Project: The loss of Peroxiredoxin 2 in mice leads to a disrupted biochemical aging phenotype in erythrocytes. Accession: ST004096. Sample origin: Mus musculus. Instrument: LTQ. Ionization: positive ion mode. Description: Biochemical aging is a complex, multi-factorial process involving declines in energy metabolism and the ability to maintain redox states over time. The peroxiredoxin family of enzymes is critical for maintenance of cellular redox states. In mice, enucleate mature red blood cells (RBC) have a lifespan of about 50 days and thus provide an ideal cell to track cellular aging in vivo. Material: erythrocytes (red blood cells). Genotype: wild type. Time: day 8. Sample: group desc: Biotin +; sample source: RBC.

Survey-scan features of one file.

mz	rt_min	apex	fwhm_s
805.6	6.64	1.0e4	3
148.1	6.65	8.4e4	2
120.2	6.65	2.7e4	3
138.2	6.65	2.7e4	32
106.2	6.65	2.6e4	2
394.5	6.66	6.7e4	5
410.0	6.68	1.5e4	2
209.2	6.71	3.6e4	15
156.1	6.71	2.9e4	2
278.3	6.72	1.7e4	3
259.1	6.77	1.1e4	8
410.1	6.78	1.2e4	4
336.8	6.80	2.5e4	4
410.4	6.95	1.3e4	5
371.0	6.99	1.7e4	22
411.5	7.02	2.4e4	13
337.0	7.12	1.4e4	3
410.4	7.16	1.0e4	8
411.8	7.17	1.3e4	4
410.4	7.40	1.3e4	4
